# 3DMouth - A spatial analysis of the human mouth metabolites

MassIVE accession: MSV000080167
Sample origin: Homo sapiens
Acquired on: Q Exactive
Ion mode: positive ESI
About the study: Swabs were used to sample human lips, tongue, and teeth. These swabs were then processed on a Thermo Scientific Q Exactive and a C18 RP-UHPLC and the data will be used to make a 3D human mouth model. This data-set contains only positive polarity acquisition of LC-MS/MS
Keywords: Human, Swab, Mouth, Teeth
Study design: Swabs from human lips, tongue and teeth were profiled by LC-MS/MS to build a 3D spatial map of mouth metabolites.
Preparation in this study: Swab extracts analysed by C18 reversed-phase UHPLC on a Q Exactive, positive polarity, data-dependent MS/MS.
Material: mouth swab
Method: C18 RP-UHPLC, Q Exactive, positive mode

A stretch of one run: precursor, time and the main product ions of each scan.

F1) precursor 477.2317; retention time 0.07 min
(83.050 6)
(88.878 3)
(92.000 3)
(111.046 14)
(145.914 3)
(154.802 3)
(155.072 100)
(156.075 7)
(173.081 28)
(217.107 27)
(261.137 5)
(389.186 5)
(433.210 5)
(477.239 8)

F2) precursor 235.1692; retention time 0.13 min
(83.087 4)
(88.023 5)
(133.088 4)
(139.966 4)
(149.072 4)
(173.082 5)
(179.108 16)
(191.000 3)
(193.098 9)
(235.173 100)

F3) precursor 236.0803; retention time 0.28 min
(83.051 13)
(93.034 22)
(111.044 22)
(121.030 15)
(139.039 35)
(155.070 19)
(163.030 8)
(169.934 13)
(172.952 23)
(173.083 10)
(183.913 20)
(188.927 9)
(190.928 11)
(190.963 14)
(191.013 12)
(195.934 9)
(195.971 9)
(201.923 22)
(203.938 14)
(212.945 8)
(213.925 100)
(213.944 41)
(214.088 9)
(214.926 11)
(219.005 22)
(219.937 10)
(231.935 17)
(236.084 22)

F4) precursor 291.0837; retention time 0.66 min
(84.046 4)
(84.082 3)
(84.913 13)
(84.961 26)
(86.097 2)
(101.061 3)
(102.056 3)
(102.971 4)
(120.982 3)
(130.051 2)
(159.093 5)
(159.123 2)
(177.045 4)
(188.927 4)
(222.055 29)
(240.069 13)
(247.053 4)
(248.034 15)
(250.884 9)
(265.061 27)
(266.044 26)
(267.888 12)
(268.891 50)
(275.106 3)
(276.029 59)
(285.898 4)
(291.086 100)

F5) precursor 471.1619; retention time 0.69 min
(86.010 1)
(471.162 100)

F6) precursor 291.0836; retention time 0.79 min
(84.045 5)
(84.082 4)
(84.912 25)
(84.960 51)
(102.971 4)
(103.077 4)
(120.982 8)
(203.025 4)
(222.055 42)
(240.065 27)
(248.038 23)
(250.884 13)
(265.004 4)
(265.061 41)
(266.045 44)
(267.888 13)
(268.890 52)
(268.985 3)
(276.029 96)
(283.075 6)
(285.895 6)
(291.084 100)

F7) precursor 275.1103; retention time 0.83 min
(100.077 1)
(172.954 2)
(187.060 1)
(190.965 1)
(203.024 1)
(217.107 1)
(221.036 1)
(231.084 3)
(252.922 1)
(253.882 1)
(270.933 1)
(275.110 100)

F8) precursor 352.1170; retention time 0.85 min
(90.017 5)
(136.064 6)
(169.049 5)
(203.025 7)
(203.935 5)
(221.037 6)
(225.007 8)
(307.108 10)
(352.116 100)

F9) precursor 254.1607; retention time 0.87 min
(89.061 11)
(103.041 5)
(123.057 3)
(133.088 6)
(149.073 10)
(175.053 5)
(192.077 100)
(193.083 13)
(193.099 3)
(195.141 4)
(209.103 64)
(210.109 8)
(211.048 4)
(213.923 7)
(231.936 4)
(239.153 6)

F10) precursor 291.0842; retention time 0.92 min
(84.046 4)
(84.912 5)
(88.008 3)
(118.069 12)
(164.075 10)
(250.882 5)
(259.117 4)
(267.888 20)
(268.895 41)
(285.897 4)
(291.084 100)

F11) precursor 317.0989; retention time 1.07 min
(111.045 12)
(123.093 12)
(123.118 11)
(159.067 24)
(172.954 15)
(176.093 25)
(214.852 12)
(216.123 100)
(217.130 18)
(231.086 13)
(267.887 22)
(285.897 18)
(294.870 20)

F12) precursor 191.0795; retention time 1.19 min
(80.946 4)
(83.050 7)
(84.961 4)
(101.060 23)
(105.963 11)
(107.960 6)
(111.046 21)
(116.966 43)
(129.055 16)
(133.065 8)
(139.982 60)
(140.984 5)
(147.094 11)
(149.071 50)
(149.109 6)
(150.076 4)
(154.971 5)
(155.070 19)
(163.028 7)
(167.957 4)
(167.977 100)
(168.980 11)
(169.976 6)
(173.081 52)
(174.084 7)
(175.053 8)
(175.086 12)
(191.081 22)

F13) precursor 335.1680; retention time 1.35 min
(78.895 1)
(149.026 2)
(200.208 1)
(237.912 1)
(309.027 1)
(335.168 100)

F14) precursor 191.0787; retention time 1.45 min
(80.946 5)
(83.051 3)
(98.957 3)
(101.060 8)
(105.072 3)
(105.963 11)
(107.960 7)
(111.044 9)
(116.966 42)
(117.968 3)
(129.055 5)
(133.065 8)
(139.982 68)
(140.982 6)
(141.981 4)
(144.963 4)
(149.071 25)
(149.955 4)
(154.971 5)
(155.070 5)
(163.028 6)
(167.956 4)
(167.977 100)
(168.981 11)
(169.976 5)
(173.081 21)
(174.086 3)
(191.081 9)

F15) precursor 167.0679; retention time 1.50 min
(80.946 4)
(84.960 100)
(98.957 4)
(102.971 26)
(105.963 5)
(111.046 4)
(115.970 5)
(116.966 62)
(117.968 4)
(120.081 8)
(120.981 17)
(123.093 4)
(124.077 4)
(126.091 10)
(139.982 48)
(140.984 4)
(141.042 3)
(143.997 6)
(144.961 16)
(149.073 9)
(154.971 4)
(167.070 8)

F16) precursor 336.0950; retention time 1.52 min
(137.927 85)
(138.138 84)
(214.061 100)

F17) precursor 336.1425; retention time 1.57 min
(134.895 9)
(214.062 100)
(286.856 13)
(319.117 13)

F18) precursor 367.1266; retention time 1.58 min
(163.029 3)
(207.054 14)
(233.070 23)
(251.084 10)
(277.096 30)
(321.088 5)
(321.122 100)
(322.126 20)

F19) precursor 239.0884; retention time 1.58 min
(84.961 7)
(89.060 100)
(90.065 4)
(95.087 3)
(114.093 3)
(125.017 16)
(133.086 98)
(134.091 11)
(152.083 3)
(155.976 3)
(167.084 4)
(171.923 5)
(178.061 29)
(179.066 4)
(193.950 3)
(194.943 28)
(200.921 5)
(203.914 4)
(215.917 3)
(215.967 3)
(216.964 3)
(217.959 32)
(218.931 4)
(221.067 22)
(221.138 36)
(222.072 3)
(222.145 3)
(233.925 4)

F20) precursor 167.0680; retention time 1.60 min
(80.946 5)
(84.960 98)
(102.971 28)
(105.964 4)
(109.066 4)
(111.045 3)
(115.972 3)
(116.966 49)
(117.968 3)
(120.081 6)
(120.981 17)
(123.093 9)
(124.077 4)
(125.061 3)
(125.987 3)
(126.091 100)
(126.973 3)
(127.075 8)
(127.097 3)
(139.052 2)
(139.982 36)
(143.999 5)
(144.963 12)
(149.073 11)
(150.075 2)
(154.971 3)
(167.070 8)

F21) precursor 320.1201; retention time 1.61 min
(104.897 12)
(106.922 12)
(129.053 34)
(136.039 16)
(214.059 14)
(231.062 15)
(232.072 30)
(233.071 24)
(251.083 22)
(261.131 100)
(277.099 31)
(289.128 22)
(303.143 21)

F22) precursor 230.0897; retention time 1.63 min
(83.120 13)
(84.082 16)
(84.960 100)
(99.045 15)
(102.971 21)
(110.073 16)
(145.074 17)
(155.975 15)
(192.913 65)
(208.959 84)
(210.924 74)
(214.062 72)

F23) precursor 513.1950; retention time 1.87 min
(151.034 18)
(173.018 6)
(173.081 3)
(253.055 3)
(257.050 13)
(257.099 12)
(258.052 3)
(259.075 8)
(279.081 100)
(280.085 13)
(385.097 4)

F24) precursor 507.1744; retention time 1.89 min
(145.017 2)
(163.028 20)
(181.038 5)
(273.064 100)
(274.067 13)
(291.075 37)
(292.078 5)
(507.174 3)

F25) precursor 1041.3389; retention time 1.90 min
(151.035 3)
(279.081 24)
(295.052 21)
(313.056 33)
(314.063 3)
(335.002 3)
(335.039 56)
(336.048 6)
(359.042 4)
(423.092 39)
(424.101 6)
(445.076 18)
(463.086 79)
(464.091 14)
(467.057 23)
(485.068 10)
(529.157 9)
(551.058 3)
(551.138 74)
(552.141 19)
(573.037 4)
(573.120 97)
(574.123 21)
(701.167 100)
(702.172 28)
(703.181 3)
(807.229 12)
(808.249 7)

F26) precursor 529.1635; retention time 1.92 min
(185.010 9)
(186.997 3)
(213.123 10)
(225.008 3)
(257.103 3)
(273.071 4)
(295.054 100)
(296.057 11)
(297.035 8)
(297.060 4)
(313.057 40)
(314.067 4)
(529.157 26)

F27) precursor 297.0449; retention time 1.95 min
(89.060 3)
(142.982 3)
(183.013 2)
(186.996 2)
(187.011 3)
(209.029 11)
(223.048 2)
(227.039 6)
(252.059 3)
(253.030 5)
(253.055 100)
(254.057 19)
(255.057 7)
(297.046 6)

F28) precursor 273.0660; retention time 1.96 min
(100.991 8)
(119.002 20)
(137.012 9)
(145.017 8)
(163.028 100)
(164.031 5)
(181.038 28)
(214.058 2)
(255.054 6)
(273.064 91)

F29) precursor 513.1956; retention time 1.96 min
(151.034 17)
(173.018 5)
(173.081 2)
(253.055 2)
(257.050 11)
(257.099 13)
(259.075 7)
(279.081 100)
(280.085 14)
(385.097 3)

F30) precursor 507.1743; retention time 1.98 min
(145.017 3)
(163.028 19)
(181.038 4)
(273.064 100)
(274.067 11)
(291.075 40)
(292.078 4)
(507.171 3)

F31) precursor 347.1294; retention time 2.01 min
(88.077 2)
(114.093 4)
(136.063 5)
(155.071 1)
(231.086 1)
(245.103 3)
(259.081 2)
(275.114 1)
(303.109 1)
(347.131 100)

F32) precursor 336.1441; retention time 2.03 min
(107.964 9)
(188.082 19)
(214.059 100)
(219.180 10)
(253.241 11)
(319.118 26)

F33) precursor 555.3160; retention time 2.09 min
(127.087 6)
(136.077 3)
(145.075 12)
(155.082 6)
(189.066 6)
(279.134 7)
(289.108 3)
(289.122 5)
(289.152 100)
(290.155 17)
(336.155 5)

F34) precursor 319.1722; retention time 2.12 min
(303.095 1)
(319.172 100)

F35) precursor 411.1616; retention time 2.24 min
(84.046 2)
(86.097 3)
(89.061 3)
(99.046 2)
(103.040 3)
(103.077 1)
(136.063 2)
(146.984 1)
(169.858 2)
(184.075 2)
(184.099 1)
(411.163 100)

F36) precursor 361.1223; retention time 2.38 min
(151.977 2)
(163.028 8)
(167.989 5)
(169.968 4)
(174.000 9)
(175.978 3)
(179.003 5)
(186.000 4)
(187.977 6)
(188.016 4)
(189.995 3)
(192.010 3)
(203.003 4)
(205.990 4)
(214.030 2)
(217.990 3)
(244.043 4)
(251.080 13)
(258.018 7)
(273.070 4)
(276.029 5)
(287.999 7)
(288.029 100)
(289.033 14)
(290.049 4)
(301.059 11)
(306.039 23)

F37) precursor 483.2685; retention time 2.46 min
(83.086 20)
(121.076 2)
(149.071 12)
(167.081 100)
(168.085 10)
(193.097 3)
(249.160 13)
(250.163 3)

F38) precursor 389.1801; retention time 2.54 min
(83.050 1)
(111.046 2)
(129.056 1)
(136.077 1)
(140.068 2)
(149.023 23)
(155.070 16)
(156.074 2)
(167.034 3)
(173.081 6)
(193.100 1)
(217.110 3)
(261.136 1)
(345.160 1)
(389.178 100)

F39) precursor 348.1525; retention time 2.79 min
(89.060 4)
(123.117 1)
(133.086 3)
(143.094 2)
(147.050 2)
(157.083 3)
(175.045 15)
(176.046 2)
(188.079 22)
(189.083 2)
(193.056 1)
(193.097 1)
(202.107 2)
(214.059 3)
(232.069 44)
(233.072 6)
(251.087 1)
(331.125 3)
(348.153 100)

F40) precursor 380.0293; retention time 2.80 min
(116.963 6)
(135.945 11)
(136.039 5)
(147.055 15)
(149.071 9)
(153.956 9)
(175.977 15)
(179.000 18)
(193.097 6)
(205.006 9)
(205.987 17)
(206.993 7)
(219.021 5)
(221.001 58)
(223.016 12)
(234.980 5)
(239.011 26)
(249.032 6)
(252.990 8)
(265.027 11)
(267.042 5)
(293.021 11)
(311.032 7)
(335.032 40)
(336.034 6)
(337.047 7)
(353.042 100)
(354.045 13)

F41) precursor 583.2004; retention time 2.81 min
(303.095 100)
(304.098 17)

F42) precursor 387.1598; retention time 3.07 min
(89.060 2)
(133.086 1)
(155.070 2)
(173.081 1)
(219.076 1)
(237.087 1)
(331.172 1)
(387.158 100)

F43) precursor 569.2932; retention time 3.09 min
(89.061 1)
(136.077 1)
(155.072 1)
(173.083 1)
(193.099 1)
(569.293 100)

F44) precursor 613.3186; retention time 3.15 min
(240.101 1)
(613.319 100)

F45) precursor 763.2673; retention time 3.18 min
(163.028 9)
(181.038 2)
(273.064 78)
(274.068 9)
(291.075 31)
(292.078 3)
(401.112 100)
(402.115 19)
(403.116 2)

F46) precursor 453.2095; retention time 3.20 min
(89.060 3)
(99.045 1)
(103.077 2)
(111.046 2)
(133.087 1)
(145.075 2)
(155.070 9)
(156.076 1)
(173.081 7)
(217.110 4)
(219.079 1)
(239.089 3)
(261.133 3)
(273.066 1)
(289.036 4)
(293.137 18)
(294.140 4)
(305.154 2)
(319.117 2)
(331.126 11)
(332.134 2)
(337.088 2)
(337.126 28)
(338.130 6)
(389.182 2)
(393.211 3)
(417.089 1)
(453.212 100)

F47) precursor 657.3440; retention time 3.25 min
(657.192 3)
(657.239 3)
(657.345 100)

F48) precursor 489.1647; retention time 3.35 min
(145.017 6)
(163.028 26)
(181.038 6)
(207.054 4)
(251.080 100)
(252.083 11)
(255.054 8)
(273.064 40)
(274.068 5)
(291.075 10)
(317.091 5)
(361.117 35)
(362.120 7)
(489.165 100)

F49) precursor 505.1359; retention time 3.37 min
(116.963 6)
(123.092 9)
(134.974 5)
(160.989 6)
(167.118 5)
(176.984 4)
(179.000 57)
(201.021 4)
(227.036 6)
(245.010 12)
(245.047 20)
(267.052 33)
(268.055 4)
(271.026 61)
(272.029 9)
(288.028 49)
(289.036 79)
(290.039 13)
(306.039 10)
(307.043 4)
(315.052 16)
(333.063 4)
(355.083 10)
(376.081 6)
(377.089 100)
(378.092 22)
(379.092 4)
(505.136 97)

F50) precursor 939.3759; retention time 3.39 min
(163.028 6)
(251.080 45)
(252.083 4)
(255.053 3)
(273.064 19)
(291.075 5)
(317.091 3)
(361.117 23)
(362.120 3)
(489.164 100)
(490.167 24)
(491.170 2)

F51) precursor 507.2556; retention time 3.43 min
(506.256 1)
(507.184 4)
(507.256 100)
